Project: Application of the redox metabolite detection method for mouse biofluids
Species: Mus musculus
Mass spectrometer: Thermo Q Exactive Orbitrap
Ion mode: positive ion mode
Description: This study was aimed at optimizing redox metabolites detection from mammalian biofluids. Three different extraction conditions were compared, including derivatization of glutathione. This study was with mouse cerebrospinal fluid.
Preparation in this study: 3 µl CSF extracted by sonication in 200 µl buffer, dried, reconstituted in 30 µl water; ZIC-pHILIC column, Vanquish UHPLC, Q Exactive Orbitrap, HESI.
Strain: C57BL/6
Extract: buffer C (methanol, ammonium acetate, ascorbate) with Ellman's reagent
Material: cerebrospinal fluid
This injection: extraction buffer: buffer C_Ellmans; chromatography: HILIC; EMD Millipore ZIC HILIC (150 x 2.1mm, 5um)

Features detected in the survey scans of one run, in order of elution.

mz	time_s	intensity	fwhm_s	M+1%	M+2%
658.508	63	3.2e4	27	-	-
74.060	63	2.7e4	9	-	-
370.147	63	2.4e4	6	-	-
211.169	64	3.4e4	77	-	-
839.785	66	3.3e4	66	-	-
898.782	66	3.2e4	12	-	-
139.075	66	3.1e4	56	-	-
934.871	66	2.8e4	15	-	-
847.754	66	2.5e4	11	-	-
243.936	66	2.0e4	11	-	-
892.828	67	3.6e4	35	-	-
140.118	67	3.5e4	77	-	-
759.220	67	3.5e4	12	-	-
189.148	67	3.3e4	29	-	-
473.343	67	3.1e4	27	-	-
304.899	67	3.1e4	15	-	-
428.336	67	3.0e4	32	-	-
450.369	67	3.0e4	44	-	-
151.012	67	2.9e4	32	-	-
872.767	67	2.5e4	38	-	-
584.472	67	2.3e4	17	-	-
174.112	67	2.2e4	12	-	-
355.284	69	3.4e4	51	-	-
153.127	69	2.9e4	29	-	-
180.159	69	2.7e4	63	-	-
250.891	69	2.6e4	38	-	-
175.112	69	2.5e4	21	-	-
277.237	69	2.3e4	18	-	-
197.154	70	2.4e4	21	-	-
682.596	72	4.1e4	53	-	-
185.117	72	2.8e4	21	-	-
239.128	72	2.2e4	9	-	-
74.093	73	4.9e4	15	-	-
158.190	73	3.5e4	71	-	-
275.258	73	3.2e4	32	-	-
629.553	73	2.9e4	54	-	-
247.226	73	2.4e4	17	-	-
293.174	73	2.2e4	11	-	-
306.300	75	3.9e4	69	-	-
296.242	75	3.8e4	26	-	-
237.169	75	3.4e4	90	-	-
131.118	75	3.0e4	14	-	-
172.097	75	2.6e4	36	-	-
713.647	75	2.5e4	9	-	-
378.260	75	2.1e4	11	-	-
109.101	75	2.0e4	9	-	-
159.157	76	4.0e4	53	-	-
758.219	76	3.7e4	20	-	-
127.075	79	2.6e4	39	-	-
122.060	79	2.6e4	17	-	-
305.171	79	2.5e4	24	-	-
198.112	79	2.4e4	39	-	-
280.104	81	3.2e4	90	-	-
392.167	81	2.5e4	14	-	-
172.141	81	2.4e4	21	-	-
115.075	82	3.3e4	66	-	-
860.768	82	2.3e4	11	-	-
196.126	82	2.2e4	11	-	-
160.120	82	2.0e4	12	-	-
74.102	84	3.8e4	30	-	-
121.040	84	3.1e4	111	-	-
168.123	84	3.1e4	51	-	-
157.122	84	3.0e4	9	-	-
371.162	84	2.3e4	20	-	-
126.091	84	2.1e4	12	-	-
131.085	85	2.2e4	15	-	-
138.055	85	2.0e4	14	-	-
252.159	87	2.9e4	12	-	-
657.585	87	2.8e4	80	-	-
210.181	87	2.7e4	48	-	-
472.363	87	2.7e4	20	-	-
436.399	87	2.6e4	15	-	-
235.180	87	2.6e4	23	-	-
535.264	87	2.4e4	14	-	-
174.112	87	2.3e4	6	-	-
154.086	87	2.3e4	20	-	-
127.087	87	2.1e4	12	-	-
410.186	88	3.3e4	57	-	-
143.107	88	3.2e4	89	-	-
422.338	88	3.1e4	39	-	-
304.205	88	2.9e4	23	-	-
339.311	90	8.6e4	95	-	-
164.067	90	4.5e4	75	-	-
588.446	90	4.2e4	83	-	-
480.233	90	3.4e4	77	-	-
806.721	90	3.2e4	48	-	-
317.149	90	3.1e4	89	-	-
369.351	90	3.0e4	20	-	-
240.142	90	2.7e4	29	-	-
411.179	90	2.5e4	15	-	-
320.315	90	2.3e4	11	-	-
150.121	90	2.2e4	12	-	-
738.659	91	3.3e4	38	-	-
111.117	91	3.2e4	32	-	-
185.117	91	2.6e4	23	-	-
118.086	91	2.6e4	36	-	-
539.163	91	2.4e4	21	-	-
135.080	93	3.4e4	80	-	-
116.071	93	2.3e4	15	-	-
461.272	94	2.8e4	21	-	-
256.175	94	2.5e4	15	-	-
109.101	96	2.1e4	9	-	-
926.812	97	3.3e4	29	-	-
892.829	97	3.2e4	24	-	-
188.129	97	2.7e4	47	-	-
141.051	97	2.7e4	29	-	-
278.268	97	2.4e4	9	-	-
150.112	99	4.3e4	105	-	-
205.137	99	3.7e4	75	-	-
853.801	99	3.3e4	30	-	-
665.465	99	3.2e4	54	-	-
444.404	99	2.8e4	18	-	-
284.294	99	2.7e4	15	-	-
710.627	99	2.7e4	14	-	-
279.180	99	2.6e4	29	-	-
319.284	99	2.3e4	17	-	-
250.891	99	2.2e4	8	-	-
280.162	99	2.2e4	6	-	-
860.768	99	2.0e4	12	-	-
358.201	100	4.2e4	74	-	-
866.811	100	3.4e4	98	-	-
158.117	100	3.1e4	21	-	-
122.060	100	3.0e4	15	-	-
934.873	100	3.0e4	30	-	-
211.169	100	2.9e4	12	-	-
151.012	100	2.6e4	17	-	-
175.112	102	2.0e4	9	-	-
240.142	103	2.5e4	9	-	-
752.513	105	2.6e4	9	-	-
362.210	105	2.6e4	14	-	-
196.126	106	3.2e4	14	-	-
213.232	106	2.6e4	17	-	-
483.408	106	2.6e4	12	-	-
172.141	106	2.2e4	11	-	-
168.138	108	2.4e4	8	-	-
628.194	109	6.8e4	12	-	-
777.231	109	4.7e4	7	-	-
850.248	109	4.1e4	6	-	-
776.230	109	3.9e4	6	-	-
371.101	111	7.6e4	16	-	-
702.211	111	7.0e4	9	58	-
914.958	111	5.0e4	10	-	-
297.082	111	4.7e4	9	-	-
484.948	111	4.6e4	7	-	-
611.184	112	8.9e4	16	60	-
419.104	112	8.8e4	6	-	-
413.340	112	8.0e4	9	-	-
223.063	112	7.1e4	21	-	-
305.268	112	4.7e4	114	-	-
445.120	112	4.3e4	15	-	-
459.361	112	3.6e4	7	-	-
124.039	112	2.9e4	75	-	-
505.411	114	1.1e5	12	-	-
449.315	114	6.0e4	7	-	-
452.357	114	4.9e4	9	-	-
908.950	114	3.8e4	6	-	-
534.012	114	3.2e4	7	-	-
358.979	114	3.2e4	45	-	-
404.235	114	2.5e4	44	-	-
378.968	115	1.1e5	10	-	-
392.253	115	7.9e4	12	-	-
685.201	115	6.0e4	24	-	-
98.984	115	5.5e4	201	-	-
456.982	115	5.3e4	6	-	-
686.200	115	4.8e4	18	-	-
505.980	115	3.8e4	7	-	-
760.218	115	3.3e4	12	-	-
684.201	117	8.0e4	40	-	-
464.948	117	7.7e4	9	-	-
530.071	117	6.6e4	12	-	-
842.962	117	5.1e4	6	-	-
437.311	117	4.7e4	10	-	-
494.938	117	4.5e4	7	-	-
186.149	117	3.6e4	110	-	-
759.219	117	3.6e4	25	-	-
332.148	118	1.2e5	10	-	-
388.211	118	1.0e5	13	-	-
448.951	118	9.6e4	9	-	-
571.959	118	6.7e4	7	-	-
470.268	118	6.3e4	6	-	-
360.237	118	5.4e4	10	-	-
148.025	118	5.0e4	102	-	-
516.056	118	4.8e4	7	-	-
864.944	118	4.6e4	6	-	-
409.280	118	4.6e4	10	-	-
382.294	118	4.5e4	10	-	-
220.198	118	4.0e4	6	-	-
434.311	118	3.7e4	7	-	-
384.310	118	3.6e4	18	-	-
285.200	118	3.6e4	63	-	-
355.284	118	3.5e4	25	-	-
639.014	120	1.2e5	12	-	-
356.242	120	1.0e5	9	-	-
567.003	120	9.2e4	9	-	-
311.185	120	9.0e4	9	-	-
374.062	120	8.6e4	71	-	-
431.383	120	8.2e4	150	-	-
484.084	120	7.7e4	16	-	-
395.036	120	7.3e4	9	-	-
469.083	120	6.8e4	7	-	-
